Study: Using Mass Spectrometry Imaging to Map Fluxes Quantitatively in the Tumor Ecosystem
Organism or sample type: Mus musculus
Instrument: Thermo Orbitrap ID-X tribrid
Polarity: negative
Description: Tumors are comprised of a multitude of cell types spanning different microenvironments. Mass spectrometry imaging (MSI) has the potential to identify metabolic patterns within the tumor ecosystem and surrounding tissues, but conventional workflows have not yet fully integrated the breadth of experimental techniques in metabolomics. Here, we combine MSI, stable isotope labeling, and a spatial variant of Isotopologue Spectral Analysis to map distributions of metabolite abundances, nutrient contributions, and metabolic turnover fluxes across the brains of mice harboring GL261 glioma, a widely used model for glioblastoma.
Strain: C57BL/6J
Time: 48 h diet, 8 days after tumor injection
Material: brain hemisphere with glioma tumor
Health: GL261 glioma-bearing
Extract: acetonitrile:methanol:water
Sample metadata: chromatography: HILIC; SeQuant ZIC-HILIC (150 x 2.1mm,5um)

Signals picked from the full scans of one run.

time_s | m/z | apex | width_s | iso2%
729 | 87.009 | 5.9e3 | 10 | -
729 | 117.929 | 4.4e3 | 8 | -
729 | 172.958 | 3.9e3 | 49 | -
729 | 195.906 | 2.7e3 | 10 | -
729 | 115.040 | 2.2e3 | 51 | -
731 | 92.022 | 8.3e3 | 43 | -
731 | 88.040 | 6.9e3 | 33 | -
731 | 85.030 | 4.5e3 | 27 | -
733 | 83.025 | 6.6e3 | 25 | -
733 | 107.934 | 5.0e3 | 14 | -
733 | 91.031 | 2.5e3 | 12 | -
733 | 88.988 | 2.5e3 | 12 | -
733 | 162.982 | 2.3e3 | 23 | -
733 | 129.056 | 2.2e3 | 76 | -
733 | 114.936 | 2.0e3 | 12 | -
733 | 196.926 | 1.9e3 | 84 | -
735 | 350.913 | 5.5e3 | 14 | -
735 | 148.040 | 3.5e3 | 66 | -
735 | 179.056 | 2.2e3 | 14 | -
737 | 724.831 | 2.8e3 | 14 | -
739 | 549.850 | 3.2e3 | 37 | -
739 | 215.937 | 2.4e3 | 60 | -
739 | 74.994 | 1.8e3 | 53 | -
741 | 572.812 | 6.9e3 | 193 | -
741 | 374.879 | 6.8e3 | 115 | -
741 | 94.991 | 6.4e3 | 23 | -
741 | 125.900 | 5.4e3 | 45 | -
741 | 158.950 | 4.8e3 | 18 | -
741 | 157.123 | 4.7e3 | 12 | -
741 | 98.025 | 4.5e3 | 45 | -
741 | 235.954 | 2.6e3 | 43 | -
741 | 96.009 | 2.5e3 | 123 | -
743 | 76.970 | 3.8e4 | 8 | -
743 | 176.961 | 8.0e3 | 25 | -
743 | 234.920 | 7.4e3 | 35 | -
743 | 87.009 | 6.1e3 | 29 | -
743 | 93.019 | 5.7e3 | 41 | -
743 | 144.975 | 5.1e3 | 43 | -
743 | 178.051 | 4.2e3 | 57 | -
743 | 274.916 | 3.8e3 | 170 | -
743 | 75.009 | 3.8e3 | 43 | -
743 | 594.793 | 2.7e3 | 121 | -
743 | 117.019 | 2.5e3 | 69 | -
743 | 312.913 | 2.4e3 | 70 | -
743 | 82.030 | 1.8e3 | 51 | -
745 | 133.014 | 6.4e3 | 16 | -
745 | 746.810 | 2.2e3 | 76 | -
745 | 116.959 | 2.0e3 | 96 | -
747 | 166.054 | 7.1e3 | 35 | -
747 | 90.028 | 5.4e3 | 20 | -
747 | 107.934 | 5.2e3 | 12 | -
747 | 125.899 | 3.9e3 | 31 | -
747 | 121.029 | 3.6e3 | 105 | -
747 | 171.103 | 1.8e3 | 88 | -
748 | 194.906 | 2.5e4 | 8 | -
748 | 117.929 | 4.3e3 | 8 | -
748 | 195.906 | 3.9e3 | 20 | -
748 | 130.087 | 3.2e3 | 51 | -
750 | 87.003 | 2.3e3 | 20 | -
750 | 724.832 | 2.1e3 | 31 | -
752 | 105.936 | 1.4e4 | 166 | -
752 | 350.914 | 8.4e3 | 25 | -
752 | 93.000 | 6.2e3 | 10 | -
752 | 133.014 | 5.7e3 | 16 | -
752 | 105.935 | 2.2e3 | 25 | -
754 | 174.953 | 1.6e4 | 18 | -
754 | 90.971 | 4.3e3 | 8 | -
754 | 80.965 | 3.1e3 | 66 | -
754 | 124.040 | 2.5e3 | 84 | -
754 | 78.957 | 2.1e3 | 23 | -
756 | 194.906 | 1.8e4 | 8 | -
756 | 176.961 | 6.8e3 | 12 | -
756 | 94.992 | 4.6e3 | 21 | -
756 | 117.019 | 2.4e3 | 45 | -
758 | 83.025 | 6.0e3 | 18 | -
758 | 91.040 | 3.9e3 | 43 | -
758 | 254.929 | 2.0e3 | 39 | -
760 | 158.950 | 4.1e3 | 12 | -
760 | 594.795 | 2.7e3 | 33 | -
760 | 87.003 | 2.4e3 | 12 | -
760 | 114.936 | 2.3e3 | 29 | -
760 | 127.897 | 2.2e3 | 115 | -
762 | 128.035 | 1.2e4 | 70 | -
762 | 166.054 | 7.1e3 | 16 | -
762 | 107.934 | 5.6e3 | 16 | -
762 | 134.047 | 5.2e3 | 16 | -
762 | 144.975 | 5.1e3 | 10 | -
762 | 90.971 | 4.9e3 | 8 | -
762 | 85.029 | 4.7e3 | 14 | -
762 | 92.025 | 4.4e3 | 45 | -
762 | 138.935 | 4.2e3 | 12 | -
762 | 102.056 | 3.9e3 | 23 | -
762 | 74.025 | 2.9e3 | 31 | -
762 | 116.035 | 2.6e3 | 43 | -
762 | 162.982 | 2.3e3 | 43 | -
764 | 123.902 | 1.7e4 | 145 | -
764 | 88.040 | 7.6e3 | 51 | -
764 | 99.020 | 4.1e3 | 78 | -
764 | 96.960 | 3.0e3 | 43 | -
764 | 200.953 | 2.1e3 | 14 | -
764 | 746.815 | 2.0e3 | 27 | -
764 | 113.036 | 1.9e3 | 45 | -
764 | 105.044 | 1.9e3 | 10 | -
766 | 372.902 | 3.2e4 | 236 | -
766 | 350.914 | 7.6e3 | 12 | -
766 | 94.001 | 1.9e3 | 14 | -
768 | 548.867 | 1.8e4 | 65 | -
768 | 234.936 | 1.3e4 | 92 | -
768 | 133.014 | 5.3e3 | 20 | -
768 | 138.935 | 3.7e3 | 23 | -
768 | 80.965 | 3.1e3 | 21 | -
768 | 317.860 | 1.9e3 | 27 | -
770 | 194.906 | 1.8e4 | 8 | -
770 | 112.986 | 1.5e4 | 98 | -
770 | 144.975 | 6.5e3 | 8 | -
770 | 93.019 | 5.4e3 | 23 | -
770 | 107.934 | 4.9e3 | 25 | -
770 | 90.028 | 4.5e3 | 12 | -
770 | 90.971 | 4.3e3 | 8 | -
770 | 96.970 | 3.4e3 | 23 | -
770 | 179.056 | 2.8e3 | 31 | -
770 | 74.025 | 2.4e3 | 43 | -
774 | 94.979 | 4.0e3 | 14 | -
776 | 570.848 | 7.8e3 | 149 | -
776 | 176.961 | 6.4e3 | 14 | -
776 | 256.906 | 5.6e3 | 223 | -
776 | 436.841 | 4.2e3 | 68 | -
776 | 121.041 | 4.2e3 | 93 | -
776 | 237.125 | 4.0e3 | 166 | -
776 | 75.962 | 3.2e3 | 12 | -
776 | 396.860 | 2.7e3 | 21 | -
778 | 394.884 | 1.6e4 | 45 | -
778 | 92.022 | 9.2e3 | 20 | -
778 | 293.176 | 7.6e3 | 257 | -
778 | 166.054 | 6.5e3 | 19 | -
778 | 592.831 | 4.6e3 | 20 | -
778 | 130.087 | 4.0e3 | 41 | -
778 | 278.887 | 3.8e3 | 20 | -
778 | 154.947 | 2.4e3 | 43 | -
780 | 416.867 | 1.2e4 | 14 | -
780 | 614.812 | 2.7e3 | 14 | -
782 | 438.849 | 6.3e3 | 12 | -
782 | 636.795 | 2.7e3 | 12 | -
782 | 318.880 | 2.3e3 | 8 | -
782 | 74.994 | 1.7e3 | 21 | -
784 | 162.959 | 2.1e4 | 12 | -
784 | 122.967 | 1.8e4 | 12 | -
784 | 184.967 | 9.9e3 | 8 | -
784 | 95.980 | 7.1e3 | 19 | -
784 | 94.993 | 5.7e3 | 27 | -
784 | 460.831 | 4.3e3 | 10 | -
784 | 105.044 | 2.0e3 | 77 | -
784 | 114.936 | 1.8e3 | 16 | -
786 | 364.877 | 1.5e4 | 19 | -
786 | 430.850 | 1.2e4 | 19 | -
786 | 164.978 | 9.8e3 | 8 | -
786 | 470.843 | 7.3e3 | 19 | -
786 | 346.866 | 7.0e3 | 8 | -
786 | 84.991 | 6.5e3 | 8 | -
786 | 83.025 | 5.9e3 | 17 | -
786 | 99.006 | 5.6e3 | 8 | -
786 | 399.849 | 4.7e3 | 10 | -
786 | 98.025 | 4.4e3 | 19 | -
786 | 85.030 | 3.9e3 | 19 | -
786 | 102.056 | 3.4e3 | 25 | -
786 | 388.858 | 3.3e3 | 6 | -
786 | 287.899 | 2.9e3 | 13 | -
786 | 335.876 | 2.7e3 | 8 | -
786 | 419.845 | 2.6e3 | 10 | -
786 | 115.040 | 2.1e3 | 47 | -
786 | 116.035 | 1.9e3 | 33 | -
786 | 130.051 | 1.9e3 | 39 | -
788 | 236.931 | 1.8e4 | 31 | -
788 | 373.867 | 1.1e4 | 13 | -
788 | 298.906 | 1.0e4 | 25 | -
788 | 393.864 | 8.8e3 | 15 | -
788 | 280.921 | 8.0e3 | 31 | -
788 | 228.928 | 7.6e3 | 8 | -
788 | 340.882 | 7.3e3 | 19 | -
788 | 150.962 | 6.9e3 | 8 | -
788 | 96.988 | 6.2e3 | 8 | -
788 | 320.886 | 5.6e3 | 21 | -
788 | 256.918 | 5.1e3 | 37 | -
788 | 92.025 | 3.9e3 | 29 | -
788 | 190.954 | 3.4e3 | 10 | -
788 | 452.831 | 3.3e3 | 13 | -
788 | 558.796 | 2.3e3 | 21 | -
788 | 258.909 | 2.1e3 | 23 | -
788 | 94.001 | 1.9e3 | 50 | -
788 | 202.079 | 1.9e3 | 187 | -
789 | 204.971 | 1.1e4 | 8 | -
789 | 105.936 | 1.1e4 | 31 | -
789 | 426.850 | 1.0e4 | 13 | -
789 | 173.495 | 6.2e3 | 15 | -
789 | 479.831 | 5.0e3 | 19 | -
789 | 206.950 | 4.2e3 | 17 | -
789 | 278.942 | 4.0e3 | 29 | -
789 | 356.904 | 4.0e3 | 15 | -
789 | 302.903 | 3.8e3 | 27 | -
789 | 446.846 | 3.8e3 | 19 | -
789 | 314.900 | 3.7e3 | 17 | -
789 | 585.796 | 3.0e3 | 15 | -
789 | 242.944 | 2.7e3 | 29 | -
789 | 182.005 | 2.6e3 | 13 | -
789 | 468.840 | 2.5e3 | 15 | -
789 | 256.960 | 2.4e3 | 33 | -
791 | 166.955 | 2.5e4 | 8 | -
791 | 140.978 | 1.4e4 | 10 | -
791 | 536.815 | 5.6e3 | 19 | -
791 | 453.850 | 2.5e3 | 13 | -
791 | 348.388 | 2.4e3 | 17 | -
791 | 228.958 | 2.4e3 | 21 | -
791 | 198.943 | 1.8e3 | 33 | -
793 | 218.921 | 1.3e4 | 21 | -
793 | 324.885 | 1.1e4 | 23 | -
793 | 334.889 | 8.0e3 | 11 | -
793 | 824.719 | 7.4e3 | 13 | -
793 | 107.934 | 5.9e3 | 31 | -
793 | 264.926 | 4.0e3 | 27 | -
793 | 250.940 | 3.2e3 | 17 | -
793 | 230.948 | 3.0e3 | 13 | -
793 | 143.033 | 2.9e3 | 21 | -
793 | 559.812 | 2.8e3 | 9 | -
793 | 124.983 | 2.5e3 | 15 | -
793 | 638.778 | 2.4e3 | 13 | -
793 | 552.810 | 1.9e3 | 9 | -
795 | 150.962 | 3.3e4 | 15 | -
795 | 347.886 | 3.2e4 | 17 | -
795 | 272.922 | 2.7e4 | 15 | -
795 | 367.882 | 2.4e4 | 17 | -
795 | 204.971 | 2.3e4 | 9 | -
795 | 440.861 | 2.3e4 | 15 | -
795 | 190.955 | 1.6e4 | 13 | -
795 | 202.953 | 1.6e4 | 13 | -
795 | 506.832 | 1.3e4 | 17 | -
795 | 270.943 | 1.3e4 | 15 | -
795 | 256.927 | 1.0e4 | 13 | -
795 | 163.994 | 9.1e3 | 15 | -
795 | 182.989 | 8.2e3 | 17 | -
795 | 138.999 | 7.0e3 | 15 | -
795 | 269.959 | 6.3e3 | 15 | -
795 | 296.919 | 6.2e3 | 13 | -
795 | 203.987 | 5.9e3 | 17 | -
795 | 173.496 | 5.2e3 | 15 | -
795 | 142.996 | 5.1e3 | 17 | -
795 | 484.852 | 4.7e3 | 17 | -
795 | 376.907 | 4.6e3 | 17 | -
795 | 521.821 | 4.0e3 | 15 | -
795 | 168.973 | 3.9e3 | 17 | -
795 | 362.891 | 3.6e3 | 15 | -
795 | 665.778 | 3.4e3 | 9 | -
795 | 171.960 | 2.9e3 | 15 | -
795 | 244.963 | 2.9e3 | 11 | -
795 | 685.778 | 2.8e3 | 13 | -
795 | 99.043 | 2.6e3 | 25 | -
795 | 278.900 | 2.5e3 | 31 | -
795 | 309.951 | 2.4e3 | 17 | -
795 | 402.884 | 2.3e3 | 13 | -
795 | 559.816 | 2.2e3 | 11 | -
795 | 101.981 | 2.0e3 | 25 | -
795 | 401.369 | 2.0e3 | 17 | -
795 | 127.001 | 1.9e3 | 15 | -
795 | 368.384 | 1.9e3 | 15 | -
797 | 96.988 | 2.6e4 | 15 | -
797 | 84.991 | 2.2e4 | 19 | -
797 | 612.797 | 1.2e4 | 15 | -
797 | 167.961 | 8.4e3 | 17 | -
797 | 98.022 | 7.5e3 | 15 | -
797 | 310.935 | 7.0e3 | 15 | -
797 | 546.827 | 5.7e3 | 8 | -
797 | 168.962 | 5.3e3 | 17 | -
797 | 824.730 | 5.3e3 | 17 | -
797 | 334.887 | 4.3e3 | 13 | -
797 | 416.900 | 4.0e3 | 15 | -
797 | 166.994 | 4.0e3 | 19 | -
797 | 294.896 | 3.5e3 | 11 | -
797 | 718.764 | 3.4e3 | 11 | -
797 | 125.900 | 3.4e3 | 8 | -
797 | 268.918 | 3.3e3 | 9 | -
797 | 128.980 | 3.3e3 | 23 | -
797 | 579.812 | 2.6e3 | 9 | -
797 | 146.966 | 2.0e3 | 19 | -
797 | 654.785 | 1.8e3 | 13 | -
799 | 99.006 | 2.3e4 | 19 | -
799 | 83.025 | 4.7e3 | 8 | -
799 | 100.002 | 3.5e3 | 15 | -
799 | 181.009 | 3.2e3 | 19 | -
801 | 194.907 | 9.7e3 | 15 | -
801 | 91.031 | 2.5e3 | 19 | -
803 | 76.969 | 5.6e3 | 6 | -
803 | 408.856 | 4.2e3 | 8 | -
803 | 178.928 | 1.9e3 | 43 | -
805 | 138.941 | 1.9e4 | 8 | -
805 | 350.870 | 1.4e4 | 10 | -
805 | 416.842 | 1.3e4 | 10 | -
805 | 178.934 | 1.2e4 | 6 | -
805 | 72.970 | 9.4e3 | 8 | -
805 | 94.993 | 6.1e3 | 21 | -
805 | 180.952 | 5.8e3 | 8 | -
805 | 355.873 | 5.0e3 | 8 | -
805 | 116.959 | 4.6e3 | 13 | -
805 | 456.836 | 3.9e3 | 10 | -
805 | 284.899 | 3.9e3 | 10 | -
805 | 375.869 | 3.3e3 | 10 | -
805 | 522.808 | 3.0e3 | 8 | -
805 | 100.988 | 3.0e3 | 12 | -
807 | 310.878 | 2.6e4 | 10 | -
807 | 116.958 | 2.2e4 | 10 | -
807 | 160.947 | 1.9e4 | 24 | -
807 | 366.844 | 1.0e4 | 8 | -
807 | 432.816 | 9.4e3 | 8 | -
807 | 288.896 | 6.3e3 | 8 | -
807 | 166.936 | 4.8e3 | 8 | -
807 | 340.859 | 4.0e3 | 8 | -
807 | 266.914 | 3.9e3 | 8 | -
807 | 246.904 | 2.5e3 | 8 | -
807 | 135.045 | 2.0e3 | 53 | -
807 | 206.929 | 1.9e3 | 8 | -
807 | 200.942 | 1.7e3 | 10 | -
809 | 260.880 | 3.0e4 | 10 | -
809 | 78.958 | 2.9e4 | 8 | -
809 | 326.851 | 1.8e4 | 8 | -
809 | 180.952 | 1.3e4 | 10 | -
809 | 100.965 | 1.0e4 | 8 | -
809 | 274.887 | 9.4e3 | 10 | -
809 | 382.818 | 7.2e3 | 6 | -
809 | 154.915 | 5.6e3 | 8 | -
809 | 448.790 | 5.0e3 | 8 | -
809 | 304.870 | 4.6e3 | 8 | -
809 | 296.895 | 3.7e3 | 10 | -
809 | 140.940 | 2.8e3 | 16 | -
811 | 76.970 | 3.7e4 | 23 | -
811 | 123.902 | 1.3e4 | 64 | -
811 | 342.825 | 1.2e4 | 8 | -
811 | 158.970 | 1.1e4 | 8 | -
811 | 144.954 | 8.1e3 | 8 | -
811 | 92.022 | 7.9e3 | 12 | -
811 | 95.980 | 7.0e3 | 29 | -
811 | 234.895 | 5.7e3 | 10 | -
811 | 182.929 | 5.3e3 | 12 | -
811 | 162.953 | 4.8e3 | 8 | -
811 | 278.852 | 4.7e3 | 20 | -
811 | 464.763 | 4.7e3 | 8 | -
811 | 282.888 | 4.6e3 | 12 | -
811 | 75.962 | 4.5e3 | 54 | -
811 | 398.791 | 4.3e3 | 12 | -
811 | 244.932 | 4.3e3 | 12 | -
811 | 92.025 | 3.7e3 | 8 | -
811 | 262.878 | 3.6e3 | 10 | -
811 | 85.030 | 3.4e3 | 25 | -
811 | 480.737 | 3.2e3 | 12 | -
811 | 75.009 | 3.1e3 | 21 | -
811 | 344.823 | 2.8e3 | 8 | -
811 | 160.955 | 2.7e3 | 10 | -
811 | 160.945 | 2.5e3 | 8 | -
811 | 334.850 | 2.0e3 | 6 | -
811 | 74.025 | 1.9e3 | 16 | -
813 | 276.854 | 2.3e4 | 16 | -
813 | 114.980 | 1.9e4 | 8 | -
813 | 96.977 | 4.9e3 | 37 | -
813 | 91.040 | 4.0e3 | 27 | -
813 | 121.041 | 3.6e3 | 22 | -
813 | 91.031 | 2.5e3 | 26 | -
813 | 496.711 | 1.8e3 | 20 | -
815 | 154.915 | 2.6e4 | 8 | -
815 | 100.965 | 1.8e4 | 16 | -
815 | 358.799 | 1.0e4 | 22 | -
815 | 74.968 | 5.2e3 | 10 | -
815 | 320.844 | 5.0e3 | 22 | -
815 | 360.797 | 2.5e3 | 22 | -
815 | 258.927 | 2.3e3 | 20 | -
815 | 420.799 | 2.2e3 | 18 | -
815 | 458.756 | 2.2e3 | 18 | -
815 | 97.984 | 1.9e3 | 12 | -
817 | 196.926 | 9.3e3 | 18 | -
817 | 496.713 | 2.1e3 | 14 | -
817 | 179.056 | 2.0e3 | 16 | -
818 | 292.828 | 2.9e4 | 14 | -
818 | 95.986 | 2.5e4 | 20 | -
818 | 114.980 | 2.0e4 | 18 | -
818 | 158.970 | 1.5e4 | 18 | -
818 | 210.882 | 7.4e3 | 16 | -
818 | 125.900 | 5.2e3 | 58 | -
818 | 93.019 | 4.6e3 | 10 | -
818 | 338.815 | 3.7e3 | 16 | -
818 | 474.730 | 3.3e3 | 16 | -
818 | 156.914 | 3.2e3 | 18 | -
818 | 414.765 | 2.9e3 | 18 | -
818 | 430.740 | 2.7e3 | 12 | -
818 | 420.800 | 2.1e3 | 16 | -
818 | 308.833 | 2.0e3 | 20 | -
818 | 512.686 | 1.8e3 | 14 | -
820 | 260.906 | 2.8e4 | 16 | 13
820 | 336.817 | 1.4e4 | 14 | -
820 | 144.954 | 1.2e4 | 18 | -
820 | 374.773 | 1.1e4 | 14 | -
820 | 250.869 | 1.0e4 | 22 | -
820 | 306.835 | 9.7e3 | 20 | -
820 | 436.774 | 9.4e3 | 14 | -
820 | 294.826 | 7.9e3 | 14 | -
